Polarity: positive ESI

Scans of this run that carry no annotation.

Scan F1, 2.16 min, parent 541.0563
97.0608[4]
116.0270[4]
156.0112[55]
157.0174[8]
269.0959[5]
269.1336[14]
270.1381[4]
271.0329[100]
272.0314[8]
273.0292[12]
273.0678[4]
281.1371[10]
283.1166[6]
283.1529[12]

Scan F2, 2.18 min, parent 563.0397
231.9732[5]
251.0964[5]
271.0347[14]
273.0971[5]
286.1390[6]
293.0138[100]
294.0191[9]
295.0128[22]
309.0408[6]
311.0307[14]
317.1052[8]
410.0953[5]
461.0244[5]
561.1675[8]

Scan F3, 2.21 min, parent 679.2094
203.2022[6]
207.1358[8]
271.0287[12]
273.0347[6]
282.8195[6]
307.1138[6]
360.1141[6]
409.1860[100]
410.1864[25]
411.1826[6]
420.1607[6]
499.3007[6]
543.1287[11]
572.1509[6]

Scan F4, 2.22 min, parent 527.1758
255.1219[7]
265.1433[4]
267.1514[8]
271.0330[11]
281.1371[8]
283.1117[7]
283.1561[16]
299.1416[6]
313.0963[5]
329.0803[5]
330.0824[5]
343.0957[5]
469.1643[5]
527.1763[100]

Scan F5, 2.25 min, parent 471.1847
193.0837[8]
230.0930[6]
235.1080[6]
241.1457[7]
243.0848[13]
265.0466[6]
271.0239[6]
283.1541[7]
293.0201[7]
300.1423[6]
313.1729[7]
468.7409[6]
469.1736[27]
471.1872[100]

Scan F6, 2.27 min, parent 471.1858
155.0243[4]
155.0645[5]
224.0485[4]
234.0854[7]
243.0941[5]
246.0741[5]
259.0795[8]
273.0645[4]
274.0678[6]
303.0018[5]
321.0986[4]
451.3003[4]
469.1748[16]
471.1832[100]

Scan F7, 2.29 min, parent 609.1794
181.0499[16]
201.1437[15]
205.0493[13]
281.1323[11]
305.1375[12]
307.1482[17]
322.0784[14]
323.1390[10]
335.1735[10]
351.1416[15]
430.1630[18]
448.0979[11]
527.6096[11]
609.1796[100]

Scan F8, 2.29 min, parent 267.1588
136.1223[4]
147.1147[4]
159.0639[4]
161.0889[4]
163.0728[6]
165.0967[4]
180.9444[5]
187.0797[5]
204.0859[4]
233.1181[5]
249.1346[4]
250.0880[7]
251.1297[6]
267.1567[100]

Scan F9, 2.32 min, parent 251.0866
87.0461[21]
98.9715[22]
123.0836[21]
131.0442[21]
157.0567[25]
180.9836[21]
191.0690[25]
195.0970[22]
221.0723[24]
227.0712[30]
233.0812[26]
236.0826[27]
248.1759[27]
251.0875[100]

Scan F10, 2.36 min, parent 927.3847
265.1408[6]
321.1055[10]
339.1129[5]
464.1879[6]
467.1224[5]
467.1873[100]
468.1931[25]
469.1870[6]
469.2824[5]
472.1741[7]
480.6812[7]
482.1806[5]
483.1868[23]
484.1978[5]

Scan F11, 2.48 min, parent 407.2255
161.0209[2]
166.0965[2]
167.1027[2]
195.1243[2]
221.1086[2]
243.1052[2]
275.0701[3]
281.0564[2]
297.1091[2]
300.1231[2]
303.0915[2]
320.1914[2]
367.1830[2]
407.2264[100]

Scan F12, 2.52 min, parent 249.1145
128.0601[6]
129.0649[8]
144.0576[9]
149.1368[6]
159.0726[8]
183.0712[6]
187.0750[10]
193.0987[7]
203.0606[6]
217.0823[9]
233.0679[7]
234.0901[6]
238.1127[6]
249.1131[100]

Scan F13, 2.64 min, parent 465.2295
155.0734[4]
167.0740[4]
193.0842[6]
209.0319[6]
233.0756[6]
248.0990[7]
252.1240[4]
283.0971[5]
296.0652[4]
339.1097[5]
355.0681[4]
407.2202[17]
409.1797[5]
465.2304[100]

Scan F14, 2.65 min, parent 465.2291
130.9939[7]
151.0378[7]
153.1269[11]
185.0814[6]
221.0770[5]
225.0798[7]
235.0841[6]
266.0727[5]
287.1158[6]
376.1596[6]
407.2256[12]
409.1464[5]
449.2800[5]
465.2318[100]

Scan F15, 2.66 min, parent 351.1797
180.0119[13]
180.0696[12]
197.0441[9]
202.1112[19]
206.1340[9]
225.0990[11]
258.0821[16]
293.1394[15]
294.0916[12]
320.1237[9]
327.0969[12]
343.1557[10]
349.1783[13]
351.1758[100]

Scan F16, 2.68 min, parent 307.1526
150.0987[7]
151.0131[7]
167.0540[7]
221.0544[6]
249.1073[15]
251.1274[7]
265.0716[16]
266.0865[6]
275.1374[7]
285.0152[6]
289.1381[15]
290.1416[6]
305.1156[8]
307.1543[100]

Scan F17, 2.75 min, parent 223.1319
79.0460[6]
99.0438[6]
125.0941[6]
133.1026[5]
158.9944[5]
159.0699[4]
162.8055[4]
167.1047[8]
175.0868[11]
183.0308[8]
187.0706[5]
198.1396[7]
207.0994[5]
223.1317[100]

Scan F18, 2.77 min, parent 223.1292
123.0758[7]
134.0744[7]
135.9948[10]
137.0957[4]
149.0468[5]
165.0911[5]
167.1061[5]
179.1407[5]
187.0835[6]
204.0349[5]
207.1447[5]
209.1542[5]
210.0900[9]
223.1328[100]

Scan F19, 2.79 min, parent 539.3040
174.0675[2]
181.0506[7]
199.0657[2]
267.1566[16]
267.2006[3]
268.1562[4]
285.0994[2]
293.1309[3]
330.1436[2]
343.2580[2]
397.2333[2]
423.1031[2]
537.2678[3]
539.3029[100]

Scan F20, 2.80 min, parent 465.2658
109.0299[3]
137.1027[4]
149.0934[3]
151.0380[15]
153.1276[18]
237.0891[3]
247.1020[3]
267.1589[5]
295.0787[4]
313.0612[3]
367.1527[5]
368.0872[3]
375.1712[4]
465.2662[100]

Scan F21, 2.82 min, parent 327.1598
131.0476[15]
133.0659[11]
135.0770[9]
137.0608[100]
138.0632[10]
163.0760[49]
177.0913[8]
203.1052[7]
295.1351[40]
296.1387[10]
301.1302[11]
325.1652[19]
325.2021[31]
327.1610[76]

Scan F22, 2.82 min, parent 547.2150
245.0699[4]
263.0844[4]
267.1577[11]
285.1287[35]
301.0949[6]
307.1479[6]
308.1607[3]
319.1100[7]
351.2349[4]
544.2243[10]
544.7111[6]
545.2084[5]
545.2750[8]
547.2190[100]

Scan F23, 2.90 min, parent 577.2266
89.0611[14]
133.0861[9]
141.0892[7]
185.0625[8]
211.0595[7]
246.0773[8]
305.1399[11]
309.0544[7]
356.6689[8]
393.1932[14]
393.3045[7]
561.3582[10]
575.1978[8]
577.2246[100]

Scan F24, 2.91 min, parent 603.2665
167.0729[5]
181.0468[5]
209.0495[4]
217.0841[5]
227.0599[11]
245.0709[26]
246.0774[4]
263.0803[35]
264.0861[6]
265.1081[6]
281.0900[3]
415.1638[100]
416.1672[19]
417.1765[3]

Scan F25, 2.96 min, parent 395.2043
109.0664[2]
123.0442[4]
127.0760[2]
139.0372[2]
145.0693[2]
167.0709[8]
205.1315[3]
210.1146[2]
223.1067[2]
223.1314[4]
370.1758[2]
379.1596[2]
393.1903[26]
395.2065[100]

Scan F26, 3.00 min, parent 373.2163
89.0584[10]
109.0683[7]
109.1017[15]
119.0874[5]
133.0827[6]
135.1174[16]
144.0767[8]
151.1492[7]
175.1435[18]
193.1559[15]
209.1579[8]
210.1162[7]
211.1711[100]
212.1729[20]

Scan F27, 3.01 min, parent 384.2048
89.0610[9]
139.0770[9]
159.1157[13]
172.0286[10]
174.0672[11]
189.0205[9]
197.1015[9]
224.1204[10]
255.1367[9]
311.0740[9]
339.1813[10]
347.2183[13]
382.1950[18]
384.2052[100]

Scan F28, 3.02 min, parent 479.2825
107.0485[37]
133.0653[13]
137.0564[9]
147.0805[9]
173.0910[7]
175.0755[11]
175.1145[8]
177.0531[10]
187.1140[11]
233.0696[8]
281.1551[34]
347.1808[8]
367.1582[8]
479.2842[100]

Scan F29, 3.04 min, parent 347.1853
79.0578[9]
113.0362[7]
123.0777[6]
138.0607[6]
141.0885[11]
149.0124[6]
156.1120[8]
189.1197[8]
195.1055[9]
207.0986[8]
221.1164[9]
249.0375[7]
345.1201[10]
347.1843[100]

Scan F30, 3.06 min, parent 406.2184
144.0800[6]
161.1010[5]
174.0617[5]
177.1286[6]
188.1019[8]
247.0786[6]
256.0569[5]
258.0846[6]
279.1662[6]
310.0868[5]
372.2529[8]
389.2024[6]
403.7126[7]
406.2168[100]

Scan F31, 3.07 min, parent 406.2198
165.0574[6]
170.0231[6]
175.0970[8]
177.1141[10]
183.1380[6]
219.1009[6]
227.1765[6]
245.0892[6]
251.1293[6]
286.1389[8]
307.1566[8]
317.0860[6]
331.1028[5]
406.2154[100]

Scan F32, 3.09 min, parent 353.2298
89.0636[3]
145.1054[3]
148.9929[2]
193.0996[3]
283.1969[3]
299.1324[3]
299.1637[2]
315.0511[3]
328.0056[2]
333.2176[3]
335.2204[8]
351.1783[30]
351.2100[24]
353.2297[100]

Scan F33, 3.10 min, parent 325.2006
99.9840[4]
121.0835[4]
137.0608[9]
163.0757[3]
182.0957[4]
190.0766[3]
211.1443[3]
246.1572[3]
247.0950[4]
273.1857[3]
301.0636[6]
323.1429[9]
323.1832[17]
325.1973[100]

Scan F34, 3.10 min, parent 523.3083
111.0473[5]
163.1050[6]
181.0504[21]
199.0625[7]
200.0879[5]
239.1130[5]
275.0952[7]
329.2000[6]
392.6827[6]
453.1836[5]
520.8057[7]
521.2803[7]
521.3076[8]
523.3057[100]

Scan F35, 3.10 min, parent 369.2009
77.0082[8]
133.0883[7]
165.0896[8]
185.0470[8]
246.9257[6]
247.0791[7]
251.1315[6]
309.1566[6]
336.1944[7]
345.2215[7]
345.9745[7]
349.1963[19]
367.2113[100]
369.1997[75]

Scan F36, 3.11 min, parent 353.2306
103.0769[7]
139.0768[6]
167.0721[6]
181.0503[11]
189.1174[7]
207.0591[7]
235.0546[7]
235.0995[7]
239.0863[9]
293.1665[11]
335.2299[10]
351.1768[28]
351.2140[29]
353.2284[100]

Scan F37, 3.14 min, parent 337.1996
103.0401[7]
153.0857[7]
179.1075[6]
180.0959[9]
199.0606[6]
204.0443[6]
230.0666[6]
241.1432[6]
247.0840[6]
279.1247[12]
303.1963[6]
335.1554[11]
335.1854[9]
337.1976[100]

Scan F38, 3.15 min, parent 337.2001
99.0487[5]
128.9687[3]
186.0705[4]
211.0942[3]
223.1010[4]
247.1142[4]
249.0804[4]
254.1432[4]
267.0995[3]
301.1021[3]
321.1596[6]
335.1455[5]
335.1841[21]
337.2004[100]

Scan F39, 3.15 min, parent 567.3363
179.1061[6]
181.0500[30]
207.1375[10]
309.1616[5]
321.1674[5]
337.1910[6]
337.2167[4]
341.0988[5]
343.1048[7]
406.8094[4]
479.1301[5]
565.2654[5]
565.3050[7]
567.3330[100]

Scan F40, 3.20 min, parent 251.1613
92.9474[7]
106.0645[7]
143.0952[10]
150.1017[11]
150.1227[8]
175.0747[7]
177.0062[8]
179.0832[9]
207.1399[7]
209.1198[7]
217.1572[12]
221.1287[9]
245.1064[7]
251.1630[100]

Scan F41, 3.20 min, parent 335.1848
138.0613[4]
141.0489[4]
165.0538[6]
189.1320[4]
191.0755[4]
193.0957[4]
221.0751[4]
235.1106[5]
259.1193[5]
289.0820[4]
292.1961[5]
333.1271[4]
333.1738[9]
335.1823[100]

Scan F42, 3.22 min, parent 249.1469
141.0276[7]
154.0545[8]
165.9917[8]
195.9841[11]
209.0528[9]
219.0737[8]
225.0566[5]
229.0955[9]
230.0306[7]
236.0970[7]
241.0911[7]
245.0815[8]
245.1224[12]
249.1458[100]

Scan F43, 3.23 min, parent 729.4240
137.0705[4]
232.1026[4]
252.0263[4]
284.1169[4]
327.0232[4]
351.1898[7]
367.2107[5]
400.0642[5]
456.1973[4]
495.1132[4]
508.1653[5]
662.2118[4]
727.4105[5]
729.4203[100]

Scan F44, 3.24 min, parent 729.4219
184.0806[3]
214.1083[3]
282.1752[3]
308.1705[3]
335.0754[3]
371.1696[3]
430.1794[3]
472.2264[3]
485.2076[3]
493.7472[3]
496.4532[3]
579.0827[3]
661.6943[3]
729.4243[100]

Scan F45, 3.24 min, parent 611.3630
175.1403[2]
251.0089[3]
259.0785[5]
267.1521[3]
290.1476[3]
300.1491[3]
304.0681[3]
341.1814[3]
351.1680[4]
449.1010[3]
462.9272[3]
498.1925[3]
609.2267[5]
611.3618[100]

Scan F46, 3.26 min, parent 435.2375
80.0503[8]
136.1175[6]
165.1222[6]
177.1151[7]
187.1481[6]
223.0846[8]
234.1007[6]
254.1522[8]
298.1797[11]
376.1457[7]
410.7124[8]
432.7390[12]
433.2207[27]
435.2384[100]

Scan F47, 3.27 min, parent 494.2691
133.0861[7]
144.0781[8]
166.0896[8]
209.0818[10]
210.1175[8]
271.0948[7]
436.2508[8]
461.7496[7]
462.1283[7]
479.2546[8]
491.2611[15]
491.7648[11]
492.2639[9]
494.2693[100]

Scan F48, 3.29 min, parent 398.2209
167.0779[10]
173.1204[8]
189.0624[9]
209.1183[8]
218.0616[9]
251.1100[9]
280.0454[9]
315.1010[10]
347.2168[8]
355.0870[10]
359.1213[8]
395.7067[9]
396.2412[10]
398.2235[100]

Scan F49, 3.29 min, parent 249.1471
85.0680[7]
125.0602[8]
142.0767[8]
144.9815[6]
146.1076[7]
149.0076[5]
151.0367[7]
170.9999[7]
203.9394[9]
209.0328[5]
218.1259[6]
222.0608[13]
230.1413[5]
249.1463[100]

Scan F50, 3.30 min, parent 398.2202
121.0672[6]
133.0867[11]
161.0940[6]
167.1052[6]
179.9985[5]
217.1240[6]
235.0779[5]
252.3075[5]
298.1620[6]
299.1274[6]
379.1798[5]
395.7122[7]
396.2141[8]
398.2228[100]

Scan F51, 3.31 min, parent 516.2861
89.0594[21]
175.1571[12]
176.1576[13]
211.1686[17]
267.1222[11]
289.1010[13]
309.1636[11]
311.0934[11]
348.1649[13]
438.1930[11]
457.2437[11]
513.2770[11]
513.7782[15]
516.2786[100]

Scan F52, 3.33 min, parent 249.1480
131.0055[7]
143.0520[7]
156.0894[6]
170.0600[6]
182.0774[4]
189.0614[6]
212.0959[6]
215.0994[6]
221.0621[6]
228.1182[5]
231.0865[5]
238.0969[5]
243.1077[5]
249.1451[100]

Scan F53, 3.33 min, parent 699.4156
181.0524[17]
205.9912[6]
217.0792[9]
225.0469[7]
324.1907[5]
332.1553[7]
340.1541[5]
370.1721[6]
483.1295[5]
519.0688[6]
580.1846[5]
593.7134[5]
697.4073[5]
699.4115[100]

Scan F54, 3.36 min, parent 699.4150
103.0795[4]
133.0875[5]
181.0492[6]
329.1028[3]
343.1045[3]
419.1504[5]
427.1396[6]
454.9267[3]
455.1482[3]
471.1728[3]
553.6227[3]
697.2508[18]
697.4094[3]
699.4134[100]

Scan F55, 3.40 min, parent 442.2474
89.0570[5]
146.0870[5]
162.1071[5]
170.0454[5]
177.1041[5]
177.1247[6]
187.1022[5]
202.1000[5]
211.0706[5]
371.6510[5]
439.2395[5]
439.7356[5]
440.2627[6]
442.2469[100]

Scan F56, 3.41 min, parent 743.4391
171.1186[4]
181.0545[4]
231.1184[4]
265.1463[4]
275.1177[4]
320.1107[4]
387.1805[4]
435.2704[4]
579.1483[4]
582.1230[5]
587.0172[5]
692.7109[4]
741.3997[4]
743.4388[100]

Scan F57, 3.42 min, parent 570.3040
89.0597[16]
95.0484[10]
133.0878[24]
134.0863[11]
164.0831[10]
184.0746[100]
222.8342[10]
349.2028[10]
371.1798[10]
509.2942[9]
567.2263[9]
567.3091[29]
568.3179[12]
570.3054[33]

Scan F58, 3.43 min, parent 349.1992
133.1046[3]
145.0173[3]
153.0925[3]
177.1273[3]
183.1023[5]
203.0608[3]
226.9281[3]
249.1091[6]
277.1415[3]
329.0154[4]
333.2044[6]
347.1549[5]
347.1842[6]
349.1980[100]

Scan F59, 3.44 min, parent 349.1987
157.0488[3]
159.0812[3]
193.0872[2]
197.1113[4]
207.1034[4]
222.1506[2]
251.0921[2]
260.0896[2]
307.1228[2]
329.0099[4]
331.1891[2]
347.1428[4]
347.1877[7]
349.1989[100]

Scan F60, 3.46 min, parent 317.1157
107.0493[69]
115.0363[8]
159.0029[8]
177.0159[9]
185.0394[52]
194.0424[16]
201.0075[9]
219.0165[11]
249.0287[15]
251.0945[23]
260.0999[30]
291.0416[30]
315.1670[15]
317.1150[100]

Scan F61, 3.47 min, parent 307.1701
107.0499[64]
108.0437[11]
128.0626[14]
131.0496[90]
132.0506[14]
147.0824[17]
159.0812[21]
161.0965[15]
173.0961[34]
187.1074[13]
270.1911[12]
305.1415[13]
305.1787[13]
307.1709[100]

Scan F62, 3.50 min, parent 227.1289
133.1001[11]
151.1100[6]
153.0604[6]
163.1081[10]
181.1224[5]
181.9596[6]
197.0836[6]
199.1185[6]
203.0102[8]
209.1196[15]
209.1539[11]
210.1664[7]
225.0888[5]
227.1293[100]

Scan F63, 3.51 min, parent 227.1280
93.0710[10]
109.1006[11]
121.0939[8]
133.1040[6]
149.0970[6]
155.0583[6]
163.1175[14]
175.0339[6]
196.0986[7]
205.1060[8]
208.1418[6]
209.1541[7]
217.1160[7]
227.1293[100]

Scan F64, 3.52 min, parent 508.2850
89.0610[9]
177.1162[6]
217.0929[7]
281.1333[6]
289.1370[10]
307.1534[6]
325.1371[6]
335.1096[6]
350.6512[6]
505.2389[10]
505.2799[26]
505.7818[9]
506.2517[7]
508.2848[100]

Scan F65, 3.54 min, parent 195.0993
87.0414[5]
95.0470[5]
96.8831[5]
117.9367[7]
133.0684[5]
135.0472[6]
136.9924[5]
139.0844[8]
145.1042[5]
150.9742[6]
153.0918[5]
175.0198[5]
185.0689[8]
195.1010[100]

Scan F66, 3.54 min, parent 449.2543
133.0944[11]
204.0938[7]
217.1159[18]
241.1184[9]
248.0570[8]
252.0577[8]
293.1223[9]
331.0704[8]
391.2091[8]
433.2570[13]
446.7576[10]
447.2400[16]
447.2725[9]
449.2566[100]

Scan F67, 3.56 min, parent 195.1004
85.0258[10]
101.0588[8]
123.1193[6]
126.0391[8]
135.0262[7]
138.0459[9]
145.0672[7]
159.0674[12]
165.0176[16]
169.0010[6]
172.0407[9]
172.9556[11]
186.9926[6]
195.1005[100]

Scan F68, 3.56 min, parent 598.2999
89.0583[5]
177.1158[6]
184.0734[100]
188.1016[10]
234.1128[6]
349.1591[5]
379.1941[6]
426.1975[5]
495.3021[8]
594.3112[5]
595.3483[28]
596.3263[15]
596.3683[20]
598.3003[65]

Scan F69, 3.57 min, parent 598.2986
133.0808[6]
184.0333[8]
184.0740[100]
195.0968[5]
221.1402[7]
254.1448[7]
276.1579[6]
311.1493[5]
519.2871[5]
539.2766[5]
595.3578[38]
596.3284[26]
596.3768[17]
598.2968[77]

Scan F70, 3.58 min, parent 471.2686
102.0693[11]
146.0915[13]
191.0906[9]
199.1324[11]
221.1106[10]
239.1387[11]
259.0163[9]
287.1517[9]
322.1151[11]
387.1904[10]
455.2450[10]
468.2572[22]
469.2745[18]
471.2679[100]

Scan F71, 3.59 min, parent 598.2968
89.0599[14]
155.1078[14]
184.0724[100]
315.1132[22]
327.1231[14]
421.1640[11]
474.1255[11]
541.3199[11]
591.7975[13]
595.2678[13]
595.3511[70]
596.3276[28]
596.3851[41]
598.3012[89]

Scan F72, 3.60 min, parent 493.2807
133.0884[9]
161.0996[4]
205.1760[5]
215.0992[7]
291.1575[6]
333.1664[6]
373.2008[8]
375.1184[5]
475.2224[5]
490.2735[9]
490.7697[10]
490.8056[4]
491.2621[15]
493.2815[100]

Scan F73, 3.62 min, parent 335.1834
143.0842[4]
151.1002[5]
175.0292[4]
181.0845[4]
183.1169[4]
200.0616[4]
214.0450[5]
215.1911[4]
233.0782[4]
242.1081[4]
283.1259[5]
333.1290[7]
333.1685[11]
335.1824[100]

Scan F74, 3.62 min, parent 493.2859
89.0590[14]
133.0868[19]
146.1077[7]
147.1152[10]
177.1133[8]
210.1127[7]
231.0546[7]
356.1438[7]
365.1397[7]
460.1782[7]
490.2734[17]
491.1770[7]
491.2646[27]
493.2791[100]

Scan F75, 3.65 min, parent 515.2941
89.0583[6]
227.0542[5]
246.2124[5]
255.0841[5]
269.1671[5]
276.0971[6]
335.1893[11]
435.1396[5]
500.9974[7]
512.2340[5]
512.2707[6]
512.7669[5]
513.2779[13]
515.2946[100]

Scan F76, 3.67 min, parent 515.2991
89.0589[53]
103.0735[43]
133.0870[90]
151.0899[43]
186.9795[38]
191.1441[52]
243.1557[45]
254.1456[37]
334.0435[38]
504.3636[50]
512.7928[86]
513.2477[51]
513.2888[100]
513.6186[37]

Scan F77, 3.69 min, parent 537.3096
80.0561[8]
89.0622[11]
103.0772[8]
127.1113[8]
133.0887[17]
177.1120[21]
380.2701[10]
404.2369[9]
477.2899[9]
480.1694[8]
534.2913[8]
535.2964[40]
535.3329[33]
537.3056[100]

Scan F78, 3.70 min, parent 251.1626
105.0217[3]
124.0837[2]
132.9339[2]
143.0837[3]
149.0974[4]
172.0751[3]
176.9309[2]
212.0390[2]
217.1151[2]
221.1244[2]
234.0784[2]
235.2037[3]
249.1559[2]
251.1633[100]

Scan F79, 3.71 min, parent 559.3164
166.0892[11]
220.9438[9]
221.1355[9]
232.1298[10]
307.1154[9]
327.0363[9]
331.1462[16]
349.1574[10]
474.1100[9]
556.3105[9]
556.8199[15]
557.3101[18]
557.3458[14]
559.3234[100]

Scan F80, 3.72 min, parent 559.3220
87.0428[12]
147.1057[13]
157.0027[11]
165.1005[12]
250.2038[13]
315.0753[12]
323.2069[11]
503.2278[13]
514.6932[11]
556.3240[15]
556.8167[13]
557.1573[11]
557.3494[11]
559.3203[100]

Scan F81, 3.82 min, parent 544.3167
171.1022[15]
184.0736[13]
184.1205[9]
191.1259[15]
197.1256[14]
198.1470[9]
199.1270[13]
314.2914[11]
353.2862[9]
376.0806[10]
507.3645[9]
531.8000[10]
542.3145[11]
544.3123[100]

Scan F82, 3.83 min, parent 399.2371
125.0960[9]
151.1156[7]
155.1080[10]
159.0690[7]
183.1400[8]
239.1649[9]
277.9994[7]
295.1888[7]
356.9955[7]
370.1546[8]
376.9944[11]
397.1691[11]
397.2223[16]
399.2327[100]

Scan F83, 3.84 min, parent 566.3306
89.0567[12]
133.0847[15]
236.9756[11]
272.1725[12]
349.1939[16]
411.2149[13]
458.1485[11]
563.2783[19]
563.3201[11]
563.3564[30]
564.2921[23]
564.3299[19]
564.3663[33]
566.3254[100]

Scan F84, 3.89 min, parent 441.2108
206.1268[6]
214.1091[6]
263.0838[10]
272.1090[7]
338.3330[7]
370.1322[10]
376.4014[7]
387.2273[8]
438.2629[7]
438.2894[9]
439.2006[18]
439.2486[11]
439.2873[8]
441.2144[100]

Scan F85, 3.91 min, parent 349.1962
137.1000[5]
142.0106[4]
158.0806[3]
167.1372[4]
205.1037[5]
206.1176[4]
229.1971[4]
287.0806[5]
293.1439[4]
300.2068[5]
301.1225[5]
347.1716[8]
347.2083[9]
349.1973[100]

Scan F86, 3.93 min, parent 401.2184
115.9647[17]
141.0931[11]
166.0924[10]
231.9604[10]
232.1013[14]
299.1576[18]
358.0158[11]
367.1778[10]
383.2037[14]
383.2438[13]
388.0191[15]
399.2304[14]
399.3137[12]
401.2176[100]

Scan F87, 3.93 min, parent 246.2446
128.0628[6]
128.9848[7]
171.0767[7]
174.0368[6]
175.0900[13]
201.0277[7]
203.0880[8]
211.0675[7]
226.1218[7]
227.0581[9]
229.2493[6]
235.1323[8]
241.0274[9]
246.2422[100]

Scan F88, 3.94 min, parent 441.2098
121.0638[4]
261.0560[7]
267.1147[4]
269.0861[4]
270.0830[4]
297.0089[4]
301.0889[4]
339.1936[4]
347.6706[4]
415.1704[4]
423.2802[4]
439.1891[6]
439.2336[13]
441.2122[100]

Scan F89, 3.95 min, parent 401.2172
83.0850[10]
139.0763[11]
213.1147[10]
227.1273[13]
233.0442[11]
270.0974[10]
293.2150[14]
307.1248[11]
327.1898[10]
347.2147[10]
367.2908[10]
399.2147[17]
399.3058[26]
401.2208[100]

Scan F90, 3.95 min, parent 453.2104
85.0625[4]
232.1689[4]
251.1285[13]
253.1556[5]
305.1041[7]
309.1700[6]
325.1478[4]
358.7148[5]
393.2274[6]
416.2692[5]
427.1705[5]
433.2585[6]
451.2622[72]
453.2120[100]

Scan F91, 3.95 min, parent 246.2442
86.0589[5]
88.0763[5]
131.0001[5]
137.0970[5]
139.0426[5]
143.0425[5]
154.0613[5]
166.1032[5]
167.0760[7]
185.1546[5]
228.2316[14]
229.0777[5]
239.1062[6]
246.2435[100]
